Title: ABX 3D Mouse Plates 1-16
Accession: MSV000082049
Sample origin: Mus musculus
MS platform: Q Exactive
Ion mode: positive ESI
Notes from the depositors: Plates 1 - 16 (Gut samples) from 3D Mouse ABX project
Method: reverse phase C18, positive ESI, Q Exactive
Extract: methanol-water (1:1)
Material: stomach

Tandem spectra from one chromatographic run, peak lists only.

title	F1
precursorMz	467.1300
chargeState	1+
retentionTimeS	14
ProductMz|Rel. Int.
245.0510|100
227.0406|70
185.0298|47
143.0193|26
155.0191|23
173.0300|22
167.0192|21
161.0297|20
305.0723|16
169.0351|14
203.0411|12
311.0613|10
269.0508|9
145.0346|9

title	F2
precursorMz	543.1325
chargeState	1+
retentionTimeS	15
ProductMz|Rel. Int.
543.1330|100
381.0807|22
485.3033|13
486.3056|3
473.2754|1
91.9291|1
120.1392|1
51.0810|1

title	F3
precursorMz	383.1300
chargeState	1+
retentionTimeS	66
ProductMz|Rel. Int.
223.0298|100
241.0396|16
221.0140|14
239.0246|4

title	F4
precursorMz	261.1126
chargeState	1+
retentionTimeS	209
ProductMz|Rel. Int.
113.0599|100
243.1017|69
261.1107|62
175.0393|41
199.1124|28
181.1009|27
166.0781|26
225.0911|26
205.0503|26
95.0492|20
177.0547|18
131.0495|17
85.0650|16
120.0811|14

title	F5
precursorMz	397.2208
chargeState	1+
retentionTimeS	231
ProductMz|Rel. Int.
379.2114|100
205.9261|25
60.9957|20

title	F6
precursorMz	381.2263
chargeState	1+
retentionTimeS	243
ProductMz|Rel. Int.
381.2237|100
137.0971|19
289.1801|9
192.9216|7
97.1014|7
91.9312|7
107.0853|6
363.4211|6
125.0962|6
183.1228|6
109.1021|5
57.0341|5

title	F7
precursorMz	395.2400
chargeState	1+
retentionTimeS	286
ProductMz|Rel. Int.
395.2451|100
263.1260|11
211.1490|8
109.1016|7
209.1141|7
81.0699|6
110.9406|5
149.9161|5
278.7503|5
57.0807|4
57.8920|4
53.9427|4

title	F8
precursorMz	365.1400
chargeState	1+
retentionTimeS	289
ProductMz|Rel. Int.
365.1380|100
138.0554|14
81.0703|10
72.0811|9
67.0238|6

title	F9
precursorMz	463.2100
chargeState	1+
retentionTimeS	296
ProductMz|Rel. Int.
409.1832|100
427.1931|76
445.2039|40
407.1680|30
463.2155|16
410.1880|7
425.1790|7
389.1566|7
391.1655|4
450.2164|4
164.8391|4
104.0373|3
81.0427|3
78.0398|3

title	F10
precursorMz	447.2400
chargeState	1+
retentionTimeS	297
ProductMz|Rel. Int.
447.2444|100
411.2229|36
429.2312|32
393.2108|11
410.1861|7
240.9503|7
305.7173|7
432.3316|6
426.7649|6
161.8199|6
247.9148|6

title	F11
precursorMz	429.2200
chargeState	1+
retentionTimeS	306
ProductMz|Rel. Int.
243.0905|100
283.1221|61
261.1010|45
265.1114|40
429.2173|31
365.2006|27
269.1058|24
229.0752|20
351.1864|15
251.0961|14
56.9653|6
257.1075|5
383.2126|5
333.1730|4

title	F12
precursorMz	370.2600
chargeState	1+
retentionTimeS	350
ProductMz|Rel. Int.
294.2428|100
282.1704|67
370.2560|52
210.1494|52
222.1496|32
168.1388|23
277.2180|20
151.1121|19
276.2326|19
81.0702|11
107.0858|10
259.2058|10
95.0857|10
100.1124|10
